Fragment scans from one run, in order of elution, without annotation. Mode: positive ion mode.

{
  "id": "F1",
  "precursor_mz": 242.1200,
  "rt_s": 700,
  "mass_to_charge": [81.006,169.124,171.118,182.139,183.209,184.110,200.193,224.068,225.190,239.112],
  "i": [9,9,15,39,9,17,9,100,46,10]
}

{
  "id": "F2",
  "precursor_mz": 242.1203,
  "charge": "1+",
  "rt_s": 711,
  "mass_to_charge": [128.091,182.128,188.185,197.121,200.095,206.212,214.060,219.206,224.145,225.152],
  "i": [27,82,12,54,25,33,40,12,100,99]
}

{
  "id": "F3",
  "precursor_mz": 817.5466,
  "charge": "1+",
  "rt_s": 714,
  "mass_to_charge": [219.200,575.136,576.215,632.187,688.208],
  "i": [10,4,99,100,17]
}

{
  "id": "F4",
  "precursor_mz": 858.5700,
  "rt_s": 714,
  "mass_to_charge": [509.050,516.308,723.159,761.172,773.183,792.704,801.303,802.317,823.335,840.548],
  "i": [5,4,5,11,10,4,15,100,7,11]
}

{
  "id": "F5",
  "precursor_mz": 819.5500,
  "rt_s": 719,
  "mass_to_charge": [219.152,220.191,576.254,577.235,578.225,632.463,633.335,634.266,689.383,690.333],
  "i": [10,6,22,72,79,19,64,100,11,20]
}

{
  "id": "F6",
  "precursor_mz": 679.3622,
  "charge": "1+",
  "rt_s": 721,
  "mass_to_charge": [433.306,591.495,594.162,619.419,621.357,623.319,643.605,660.376,661.448,662.386],
  "i": [16,22,43,34,50,44,17,20,100,70]
}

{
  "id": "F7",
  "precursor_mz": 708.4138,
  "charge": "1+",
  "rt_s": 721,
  "mass_to_charge": [171.205,184.073,185.077,206.138,228.079,245.253,368.087,494.763,621.307,623.731],
  "i": [5,100,13,4,5,5,5,5,18,5]
}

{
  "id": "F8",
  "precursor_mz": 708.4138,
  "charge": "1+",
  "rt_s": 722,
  "mass_to_charge": [183.968,621.241,622.316,623.429,648.620,649.679,650.509,689.529,690.551,691.481],
  "i": [18,100,8,15,4,3,3,17,26,9]
}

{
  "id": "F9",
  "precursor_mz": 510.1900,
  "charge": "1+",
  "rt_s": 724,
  "mass_to_charge": [223.052,224.056,237.079,238.080,239.076,279.114,280.118,453.122,454.126,510.188],
  "i": [19,7,100,36,83,4,3,10,8,12]
}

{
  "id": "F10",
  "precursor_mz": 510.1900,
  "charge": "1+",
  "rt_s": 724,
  "mass_to_charge": [237.012,238.021,239.010,453.054,454.046,460.172,461.046],
  "i": [15,7,16,7,9,6,100]
}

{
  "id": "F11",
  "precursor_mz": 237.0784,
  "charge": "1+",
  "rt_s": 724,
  "mass_to_charge": [104.101,107.053,109.068,123.024,135.090,177.008,179.221,193.017,208.147,219.103],
  "i": [24,5,10,5,10,19,13,7,5,100]
}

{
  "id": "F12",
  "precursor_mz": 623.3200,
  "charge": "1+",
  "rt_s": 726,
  "mass_to_charge": [147.117,148.120,244.997,296.113,377.092,378.095,433.154,434.157,435.160,623.317],
  "i": [4,2,4,2,3,3,20,31,11,100]
}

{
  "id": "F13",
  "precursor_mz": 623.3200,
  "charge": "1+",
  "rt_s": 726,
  "mass_to_charge": [272.212,336.162,337.151,433.120,434.114,435.106,510.174,511.177,566.238,567.206],
  "i": [9,11,9,39,58,15,29,34,44,100]
}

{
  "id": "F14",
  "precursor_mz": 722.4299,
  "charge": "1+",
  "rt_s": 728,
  "mass_to_charge": [503.245,624.706,637.142,659.251,661.396,662.414,664.407,677.323,704.430,705.485],
  "i": [10,10,24,17,12,11,15,9,26,100]
}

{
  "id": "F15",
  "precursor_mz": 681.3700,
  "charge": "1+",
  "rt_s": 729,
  "mass_to_charge": [262.266,500.483,501.464,518.418,621.254,622.218,623.331,662.636,663.427,672.980],
  "i": [17,23,11,13,28,100,12,12,19,17]
}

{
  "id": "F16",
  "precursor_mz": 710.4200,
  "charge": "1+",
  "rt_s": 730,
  "mass_to_charge": [621.247,623.387,625.294,626.155,650.282,651.373,661.814,683.271,692.301,693.419],
  "i": [10,24,100,6,12,6,5,7,32,31]
}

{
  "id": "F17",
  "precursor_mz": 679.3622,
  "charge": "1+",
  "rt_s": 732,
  "mass_to_charge": [419.111,420.345,491.058,566.714,581.455,623.375,630.306,633.177,661.481,662.598],
  "i": [19,11,13,16,15,35,47,16,100,22]
}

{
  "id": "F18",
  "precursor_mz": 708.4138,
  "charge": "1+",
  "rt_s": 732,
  "mass_to_charge": [368.176,424.367,565.355,621.168,622.271,623.248,649.140,656.224,690.059,691.397],
  "i": [18,23,21,100,43,79,22,18,39,78]
}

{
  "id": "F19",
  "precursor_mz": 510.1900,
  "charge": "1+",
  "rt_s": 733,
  "mass_to_charge": [223.052,224.055,237.079,238.080,239.076,313.094,454.128,510.189],
  "i": [5,4,100,32,72,4,4,6]
}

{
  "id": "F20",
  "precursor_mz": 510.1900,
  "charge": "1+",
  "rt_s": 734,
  "mass_to_charge": [237.015,237.995,239.009,312.999,453.154,454.061,461.008],
  "i": [19,7,18,3,2,8,100]
}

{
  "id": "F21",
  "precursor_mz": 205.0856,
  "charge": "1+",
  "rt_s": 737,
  "mass_to_charge": [204.171,205.039,205.086,205.122,205.157,205.195],
  "i": [6,10,100,65,30,25]
}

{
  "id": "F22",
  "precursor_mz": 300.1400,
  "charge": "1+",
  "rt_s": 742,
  "mass_to_charge": [168.996,217.023,218.193,240.138,244.208,258.205,265.234,272.161,282.213,283.235],
  "i": [12,24,39,30,61,12,15,23,14,100]
}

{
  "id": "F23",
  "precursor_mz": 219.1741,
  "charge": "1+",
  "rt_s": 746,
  "mass_to_charge": [123.122,135.052,146.954,149.094,161.127,163.130,173.127,177.119,191.142,201.096],
  "i": [10,9,9,20,19,100,10,21,13,73]
}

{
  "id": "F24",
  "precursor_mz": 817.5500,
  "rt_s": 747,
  "mass_to_charge": [183.932,576.163,632.316,688.297,693.659,732.143,733.082,744.235,799.578,800.653],
  "i": [8,12,17,100,3,4,4,35,12,14]
}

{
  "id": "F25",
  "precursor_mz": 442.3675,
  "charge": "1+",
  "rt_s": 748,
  "mass_to_charge": [255.153,313.261,357.155,358.108,369.301,382.170,384.390,385.226,424.365,425.275],
  "i": [6,8,100,25,6,8,6,8,13,21]
}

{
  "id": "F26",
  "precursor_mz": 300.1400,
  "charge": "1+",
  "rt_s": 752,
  "mass_to_charge": [154.196,168.005,170.116,215.126,240.031,241.295,244.290,268.234,282.317,283.260],
  "i": [12,18,16,12,12,40,26,10,100,73]
}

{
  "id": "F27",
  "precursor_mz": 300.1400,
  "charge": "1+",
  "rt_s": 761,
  "mass_to_charge": [168.019,179.086,212.103,240.177,242.072,252.133,255.242,280.186,282.206,283.165],
  "i": [27,21,28,35,27,39,27,27,95,100]
}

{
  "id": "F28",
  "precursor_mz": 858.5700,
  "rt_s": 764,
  "mass_to_charge": [357.896,714.761,738.592,761.357,773.121,774.031,798.679,822.406,840.531,841.348],
  "i": [41,35,40,91,97,46,66,49,100,54]
}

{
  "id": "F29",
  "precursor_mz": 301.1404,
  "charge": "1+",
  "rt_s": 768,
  "mass_to_charge": [137.130,161.192,177.042,240.272,241.041,245.184,255.316,259.040,283.170,284.117],
  "i": [4,7,4,100,12,6,5,5,9,4]
}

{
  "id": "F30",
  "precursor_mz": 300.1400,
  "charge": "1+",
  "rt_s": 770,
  "mass_to_charge": [98.851,114.083,159.067,167.918,245.098,255.143,264.238,267.987,282.195,283.082],
  "i": [21,40,16,17,15,19,20,15,100,80]
}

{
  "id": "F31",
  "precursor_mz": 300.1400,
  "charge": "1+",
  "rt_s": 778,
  "mass_to_charge": [169.801,199.919,206.999,226.155,253.154,257.167,258.901,272.335,282.302,283.217],
  "i": [46,14,15,11,19,10,12,10,42,100]
}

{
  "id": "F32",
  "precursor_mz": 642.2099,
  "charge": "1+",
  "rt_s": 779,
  "mass_to_charge": [223.065,225.044,237.079,266.999,281.050,285.009,299.061,341.019,355.070,429.091],
  "i": [18,10,56,8,24,22,21,20,100,8]
}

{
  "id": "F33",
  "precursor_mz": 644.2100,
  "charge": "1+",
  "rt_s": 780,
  "mass_to_charge": [354.977,356.016,357.005,371.045,372.062,373.091,447.108,593.963,595.004,609.038],
  "i": [15,11,16,20,17,31,20,10,100,17]
}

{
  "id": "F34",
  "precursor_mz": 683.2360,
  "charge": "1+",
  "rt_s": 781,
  "mass_to_charge": [547.069,597.850,599.063,622.649,623.416,625.336,627.157,664.962,665.614,666.358],
  "i": [58,100,44,47,92,86,87,79,72,82]
}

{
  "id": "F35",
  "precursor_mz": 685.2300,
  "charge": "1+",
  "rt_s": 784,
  "mass_to_charge": [429.762,555.497,561.620,570.353,591.290,600.068,655.628,666.832,667.521,668.405],
  "i": [12,20,15,11,17,35,14,14,53,100]
}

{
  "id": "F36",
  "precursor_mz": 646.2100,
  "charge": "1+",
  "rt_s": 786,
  "mass_to_charge": [356.927,373.086,375.072,446.899,449.067,596.232,596.983,611.219,628.319,629.360],
  "i": [16,32,17,18,18,21,100,20,16,28]
}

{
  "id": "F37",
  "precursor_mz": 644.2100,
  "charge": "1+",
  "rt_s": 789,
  "mass_to_charge": [354.949,356.121,357.002,371.087,371.919,373.054,447.092,594.444,595.123,609.104],
  "i": [19,11,28,32,18,29,20,21,100,18]
}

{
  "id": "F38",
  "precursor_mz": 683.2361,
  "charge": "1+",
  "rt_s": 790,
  "mass_to_charge": [598.228,599.215,620.106,623.272,624.228,625.203,627.232,647.421,665.412,666.460],
  "i": [48,26,19,38,20,33,31,19,100,20]
}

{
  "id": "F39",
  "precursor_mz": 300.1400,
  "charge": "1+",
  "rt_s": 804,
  "mass_to_charge": [156.116,188.946,205.166,207.931,225.123,227.086,254.178,272.210,282.267,283.206],
  "i": [12,10,15,14,10,9,16,9,48,100]
}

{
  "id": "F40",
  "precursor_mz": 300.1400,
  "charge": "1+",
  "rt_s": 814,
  "mass_to_charge": [136.116,155.175,178.851,239.934,254.303,265.293,272.233,273.190,282.319,283.266],
  "i": [11,9,14,18,17,20,16,13,100,83]
}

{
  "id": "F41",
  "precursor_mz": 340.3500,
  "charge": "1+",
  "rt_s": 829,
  "mass_to_charge": [214.194,255.206,256.239,270.208,284.302,303.298,304.245,305.230,322.292,323.250],
  "i": [2,2,3,3,3,4,7,50,12,100]
}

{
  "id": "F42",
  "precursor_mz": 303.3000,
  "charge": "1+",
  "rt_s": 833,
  "mass_to_charge": [120.986,135.006,149.056,163.052,177.073,191.107,205.093,219.142,233.129,247.182],
  "i": [42,100,88,65,48,44,40,40,35,32]
}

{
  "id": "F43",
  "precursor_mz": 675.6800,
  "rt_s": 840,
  "mass_to_charge": [125.000,184.073,185.077,186.078],
  "i": [2,100,28,14]
}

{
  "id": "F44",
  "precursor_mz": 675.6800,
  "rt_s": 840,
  "mass_to_charge": [183.984,185.004,186.001,338.250,657.441],
  "i": [100,36,13,9,14]
}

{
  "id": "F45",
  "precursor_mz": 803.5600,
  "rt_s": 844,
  "mass_to_charge": [219.174,220.178,221.181],
  "i": [100,80,16]
}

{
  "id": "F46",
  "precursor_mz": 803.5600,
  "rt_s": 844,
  "mass_to_charge": [203.083,204.115,219.118,220.118,221.111,729.271,730.347,784.918,786.220],
  "i": [7,3,100,76,17,4,10,7,35]
}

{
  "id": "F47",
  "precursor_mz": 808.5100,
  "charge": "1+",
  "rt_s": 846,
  "mass_to_charge": [152.007,219.175,220.178,241.157,370.174,371.177,588.341,589.345,590.348,808.514],
  "i": [20,12,6,11,43,33,13,33,9,100]
}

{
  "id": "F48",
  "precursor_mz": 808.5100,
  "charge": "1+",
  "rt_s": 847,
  "mass_to_charge": [241.061,242.062,370.120,371.080,372.077,588.333,589.250,590.200],
  "i": [10,5,54,39,5,45,100,21]
}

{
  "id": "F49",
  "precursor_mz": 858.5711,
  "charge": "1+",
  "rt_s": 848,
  "mass_to_charge": [422.113,604.319,640.283,773.404,797.650,798.557,822.409,840.422,841.348,858.558],
  "i": [28,19,100,16,7,12,31,20,13,13]
}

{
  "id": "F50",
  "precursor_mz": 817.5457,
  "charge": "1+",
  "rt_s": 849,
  "mass_to_charge": [203.115,219.148,470.211,525.504,526.252,576.223,632.240,688.250,743.091,744.379],
  "i": [6,96,3,3,19,25,22,46,6,100]
}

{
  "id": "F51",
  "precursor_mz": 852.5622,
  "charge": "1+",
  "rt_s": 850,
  "mass_to_charge": [613.333,634.365,635.399,765.392,767.198,768.224,789.283,793.234,804.103,835.387],
  "i": [25,100,34,41,26,33,23,25,29,65]
}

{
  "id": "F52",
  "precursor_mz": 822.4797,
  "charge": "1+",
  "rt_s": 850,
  "mass_to_charge": [184.074,219.175,330.106,386.172,548.273,604.335,765.433,766.440],
  "i": [4,2,11,8,27,22,2,100]
}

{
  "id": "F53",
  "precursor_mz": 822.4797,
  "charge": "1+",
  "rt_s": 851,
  "mass_to_charge": [330.041,386.099,548.181,604.213,763.436,766.306,804.332],
  "i": [2,4,10,32,3,100,4]
}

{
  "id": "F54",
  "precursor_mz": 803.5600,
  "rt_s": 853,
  "mass_to_charge": [203.148,204.122,219.145,220.140,221.182,562.309,729.245,730.263,785.060,786.360],
  "i": [7,4,100,72,19,2,4,8,5,39]
}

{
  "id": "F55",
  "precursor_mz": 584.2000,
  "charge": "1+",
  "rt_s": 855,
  "mass_to_charge": [237.057,238.041,239.064,313.138,373.090,534.480,535.121],
  "i": [20,9,14,3,4,17,100]
}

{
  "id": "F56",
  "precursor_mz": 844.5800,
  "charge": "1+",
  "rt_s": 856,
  "mass_to_charge": [369.104,502.850,708.169,732.221,759.251,784.190,785.224,785.963,788.148,826.598],
  "i": [7,8,12,18,14,8,7,9,100,13]
}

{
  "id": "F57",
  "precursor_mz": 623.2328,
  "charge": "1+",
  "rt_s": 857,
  "mass_to_charge": [201.092,313.207,337.299,339.264,431.225,511.337,564.947,567.250,605.464,615.349],
  "i": [12,23,13,8,10,19,15,100,11,17]
}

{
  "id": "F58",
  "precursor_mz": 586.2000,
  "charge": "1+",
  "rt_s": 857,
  "mass_to_charge": [237.079,238.080,239.076,240.077,241.072,313.095,314.096,315.093],
  "i": [65,39,100,23,17,7,2,4]
}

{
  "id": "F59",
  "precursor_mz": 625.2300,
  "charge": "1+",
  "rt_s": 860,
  "mass_to_charge": [331.240,337.357,387.258,478.571,504.780,525.439,538.269,539.601,568.436,607.436],
  "i": [18,13,100,8,8,10,8,9,11,11]
}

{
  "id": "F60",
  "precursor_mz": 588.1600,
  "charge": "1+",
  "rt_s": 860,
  "mass_to_charge": [237.169,238.153,239.077,240.080,241.038,537.123,538.224,539.101,569.448,570.492],
  "i": [5,6,17,6,8,4,14,100,3,4]
}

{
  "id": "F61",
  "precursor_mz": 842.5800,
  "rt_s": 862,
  "mass_to_charge": [284.152,439.383,701.304,706.008,722.429,757.004,757.765,782.369,783.404,824.354],
  "i": [31,44,32,67,37,47,72,45,100,96]
}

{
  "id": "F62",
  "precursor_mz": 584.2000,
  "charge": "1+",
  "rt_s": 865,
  "mass_to_charge": [237.079,238.080,239.076,311.099,312.098,313.095],
  "i": [100,31,56,5,3,7]
}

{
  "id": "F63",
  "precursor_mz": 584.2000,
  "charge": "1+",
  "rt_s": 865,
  "mass_to_charge": [237.024,238.016,238.968,313.115,372.997,534.979],
  "i": [18,6,14,2,5,100]
}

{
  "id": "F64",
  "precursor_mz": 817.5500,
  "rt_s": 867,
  "mass_to_charge": [179.166,203.043,219.089,576.228,632.253,687.671,688.344,743.213,744.337,800.541],
  "i": [5,5,100,13,20,11,13,5,37,10]
}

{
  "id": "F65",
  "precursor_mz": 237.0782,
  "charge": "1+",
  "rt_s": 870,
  "mass_to_charge": [104.098,105.069,109.084,137.053,149.025,177.187,179.129,195.220,201.205,219.077],
  "i": [33,7,7,8,7,8,16,13,10,100]
}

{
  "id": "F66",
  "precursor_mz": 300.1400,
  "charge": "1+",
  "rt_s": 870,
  "mass_to_charge": [142.127,200.030,216.090,251.070,258.119,265.125,268.203,282.164,283.172,292.230],
  "i": [12,8,27,9,24,24,14,37,100,25]
}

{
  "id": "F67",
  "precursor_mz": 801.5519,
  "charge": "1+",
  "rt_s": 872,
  "mass_to_charge": [125.000,146.982,184.073,185.077,219.174,596.475,617.447,618.456,742.447,801.552],
  "i": [4,18,100,8,49,7,3,16,2,2]
}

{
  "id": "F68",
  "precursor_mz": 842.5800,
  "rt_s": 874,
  "mass_to_charge": [614.397,706.327,722.488,754.346,757.147,757.966,782.558,783.434,824.604,825.633],
  "i": [24,23,62,34,100,25,30,57,76,47]
}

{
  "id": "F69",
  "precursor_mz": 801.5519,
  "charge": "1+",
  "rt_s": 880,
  "mass_to_charge": [125.000,146.982,184.073,185.077,219.174,384.195,618.458,657.478,762.630,801.563],
  "i": [3,7,100,11,58,3,7,3,2,6]
}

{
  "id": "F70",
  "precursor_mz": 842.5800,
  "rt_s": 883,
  "mass_to_charge": [479.277,665.641,739.154,757.282,758.301,782.506,783.510,784.795,796.653,824.563],
  "i": [17,21,32,69,30,71,93,17,19,100]
}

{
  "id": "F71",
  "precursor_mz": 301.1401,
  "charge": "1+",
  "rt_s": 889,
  "mass_to_charge": [161.003,197.116,205.235,227.081,240.110,245.099,255.007,273.026,282.990,284.129],
  "i": [3,5,3,4,100,2,6,2,11,7]
}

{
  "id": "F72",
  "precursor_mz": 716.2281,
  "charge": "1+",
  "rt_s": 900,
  "mass_to_charge": [223.064,237.079,266.999,281.051,285.010,299.062,341.018,355.070,359.028,429.089],
  "i": [13,63,13,24,23,18,40,100,30,13]
}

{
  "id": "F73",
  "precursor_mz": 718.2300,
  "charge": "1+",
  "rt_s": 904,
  "mass_to_charge": [237.079,239.076,281.051,285.008,341.018,343.015,355.070,356.071,357.068,359.029],
  "i": [100,31,29,26,38,38,84,47,91,30]
}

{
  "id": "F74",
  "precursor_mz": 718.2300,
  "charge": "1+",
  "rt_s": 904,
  "mass_to_charge": [354.940,356.959,373.034,428.985,430.037,430.967,445.167,446.975,668.889,682.991],
  "i": [16,17,18,45,30,83,18,41,100,58]
}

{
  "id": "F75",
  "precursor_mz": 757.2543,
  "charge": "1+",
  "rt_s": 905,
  "mass_to_charge": [183.965,583.146,621.186,626.349,627.499,663.299,697.330,698.337,699.438,739.336],
  "i": [33,31,23,30,25,30,43,100,41,89]
}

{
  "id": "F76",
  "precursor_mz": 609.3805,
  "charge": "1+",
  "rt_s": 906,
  "mass_to_charge": [363.170,419.211,475.311,477.292,523.579,549.354,553.367,590.570,591.486,592.320],
  "i": [22,27,56,38,27,29,66,27,100,92]
}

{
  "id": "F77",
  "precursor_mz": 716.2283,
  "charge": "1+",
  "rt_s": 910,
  "mass_to_charge": [223.064,237.079,266.999,281.052,285.010,299.062,341.018,355.070,359.029,429.088],
  "i": [14,68,14,28,22,15,43,100,28,17]
}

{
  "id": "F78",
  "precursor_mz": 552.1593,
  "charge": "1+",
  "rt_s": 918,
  "mass_to_charge": [147.066,149.045,221.084,281.051,299.062,341.017,359.029,415.037,440.206,503.108],
  "i": [9,28,9,100,62,14,9,51,9,15]
}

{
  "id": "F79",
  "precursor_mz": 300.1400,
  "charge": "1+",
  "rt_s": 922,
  "mass_to_charge": [108.995,143.923,187.840,217.107,227.050,237.175,238.260,240.156,282.263,283.134],
  "i": [10,13,12,15,18,10,11,23,52,100]
}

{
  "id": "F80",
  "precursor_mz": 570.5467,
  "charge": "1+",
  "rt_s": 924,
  "mass_to_charge": [123.082,135.014,149.079,225.118,271.334,272.241,328.287,371.285,496.465,553.426],
  "i": [6,9,6,45,7,100,15,6,13,15]
}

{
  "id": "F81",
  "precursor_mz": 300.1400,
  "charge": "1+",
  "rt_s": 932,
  "mass_to_charge": [168.128,204.940,219.968,226.102,228.107,240.135,241.099,256.134,282.172,283.195],
  "i": [35,9,13,16,14,37,14,21,94,100]
}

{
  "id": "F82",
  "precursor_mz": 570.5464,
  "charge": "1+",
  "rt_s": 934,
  "mass_to_charge": [134.939,137.007,225.139,254.236,271.340,272.255,328.271,496.436,514.374,553.397],
  "i": [9,5,43,20,8,100,15,15,8,5]
}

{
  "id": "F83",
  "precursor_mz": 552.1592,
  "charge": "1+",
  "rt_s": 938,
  "mass_to_charge": [147.066,149.045,221.084,237.080,281.051,299.062,341.018,359.029,415.037,503.107],
  "i": [11,28,10,7,100,65,14,9,56,17]
}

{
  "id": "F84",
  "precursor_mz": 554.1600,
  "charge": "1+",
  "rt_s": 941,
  "mass_to_charge": [149.045,281.051,282.052,283.048,299.062,300.062,301.059,343.015,417.035,505.106],
  "i": [48,94,42,100,50,24,61,20,100,37]
}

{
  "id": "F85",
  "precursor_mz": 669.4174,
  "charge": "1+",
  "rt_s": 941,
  "mass_to_charge": [102.128,225.042,245.954,334.040,499.240,555.302,556.300,611.366,624.433,636.002],
  "i": [17,24,12,12,90,100,18,24,18,12]
}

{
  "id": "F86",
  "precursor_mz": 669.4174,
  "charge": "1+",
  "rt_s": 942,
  "mass_to_charge": [407.339,539.174,584.094,609.420,611.222,625.506,633.510,634.215,651.444,652.615],
  "i": [11,11,16,21,100,11,11,25,43,22]
}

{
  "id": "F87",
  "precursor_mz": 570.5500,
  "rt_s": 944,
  "mass_to_charge": [134.983,225.113,254.231,272.208,328.239,458.084,496.443,513.340,514.194,553.322],
  "i": [8,37,16,77,15,9,12,19,100,6]
}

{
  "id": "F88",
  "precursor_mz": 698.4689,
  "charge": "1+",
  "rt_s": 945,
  "mass_to_charge": [297.017,583.325,611.250,613.047,638.440,639.478,641.129,642.422,680.452,681.448],
  "i": [2,2,100,3,10,24,4,3,10,13]
}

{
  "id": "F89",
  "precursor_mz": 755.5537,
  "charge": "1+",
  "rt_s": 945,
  "mass_to_charge": [125.000,184.073,185.077,272.297,570.548],
  "i": [3,100,13,3,34]
}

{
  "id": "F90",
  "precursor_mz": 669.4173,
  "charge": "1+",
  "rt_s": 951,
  "mass_to_charge": [143.972,148.860,174.855,204.896,236.272,237.811,265.188,499.238,624.105,662.064],
  "i": [75,78,76,78,75,81,79,100,78,80]
}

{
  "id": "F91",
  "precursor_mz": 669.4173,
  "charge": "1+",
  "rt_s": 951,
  "mass_to_charge": [181.068,308.169,539.205,575.441,609.162,611.305,650.696,651.618,652.564,660.490],
  "i": [21,21,20,20,37,64,32,100,20,20]
}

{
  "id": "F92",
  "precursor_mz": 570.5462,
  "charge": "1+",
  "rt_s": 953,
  "mass_to_charge": [135.045,137.031,149.056,225.143,254.205,271.183,272.232,328.255,496.435,514.373],
  "i": [10,6,5,45,20,5,100,15,13,5]
}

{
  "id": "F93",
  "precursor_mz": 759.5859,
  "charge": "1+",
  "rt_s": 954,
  "mass_to_charge": [183.941,282.037,524.354,618.570,699.425,700.411,701.357,729.790,741.532,742.428],
  "i": [44,34,32,37,38,91,81,46,100,50]
}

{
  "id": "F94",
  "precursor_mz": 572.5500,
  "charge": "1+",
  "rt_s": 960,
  "mass_to_charge": [135.035,225.116,226.137,254.175,255.243,272.226,273.234,328.255,329.269,497.458],
  "i": [15,52,36,21,22,92,100,15,19,17]
}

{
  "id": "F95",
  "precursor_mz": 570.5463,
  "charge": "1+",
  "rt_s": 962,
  "mass_to_charge": [123.047,134.985,137.103,149.065,225.092,254.184,271.236,272.208,328.190,496.487],
  "i": [5,9,6,7,51,26,7,100,15,12]
}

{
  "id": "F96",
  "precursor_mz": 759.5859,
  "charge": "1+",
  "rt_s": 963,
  "mass_to_charge": [184.026,281.054,635.416,640.499,697.464,699.570,700.513,701.396,741.514,742.417],
  "i": [30,29,39,30,34,50,83,92,100,65]
}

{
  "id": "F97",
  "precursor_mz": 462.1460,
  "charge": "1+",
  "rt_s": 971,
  "mass_to_charge": [117.039,147.065,149.045,225.044,226.044,341.018,342.019,359.028,360.029,430.089],
  "i": [4,9,25,4,4,36,100,25,70,40]
}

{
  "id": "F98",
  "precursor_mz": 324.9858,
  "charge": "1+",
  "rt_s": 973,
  "mass_to_charge": [209.022,221.130,237.175,244.143,247.089,266.192,279.136,289.178,306.244,307.179],
  "i": [12,14,53,18,12,12,44,21,21,100]
}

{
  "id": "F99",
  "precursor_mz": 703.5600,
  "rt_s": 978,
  "mass_to_charge": [183.972,184.963,185.977,684.417,685.461],
  "i": [100,32,11,4,15]
}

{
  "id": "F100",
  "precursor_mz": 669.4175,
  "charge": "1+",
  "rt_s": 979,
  "mass_to_charge": [402.051,544.631,545.500,555.318,609.353,611.425,613.119,614.133,651.537,652.372],
  "i": [4,4,14,4,3,100,4,4,4,3]
}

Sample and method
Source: Homo sapiens
Instrument: LTQ Velos ETD
Study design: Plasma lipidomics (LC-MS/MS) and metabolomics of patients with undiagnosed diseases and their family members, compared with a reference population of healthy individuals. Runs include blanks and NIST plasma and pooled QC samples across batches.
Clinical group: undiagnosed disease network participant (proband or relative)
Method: LC-MS/MS lipidomics, positive mode
Material: blood plasma
Data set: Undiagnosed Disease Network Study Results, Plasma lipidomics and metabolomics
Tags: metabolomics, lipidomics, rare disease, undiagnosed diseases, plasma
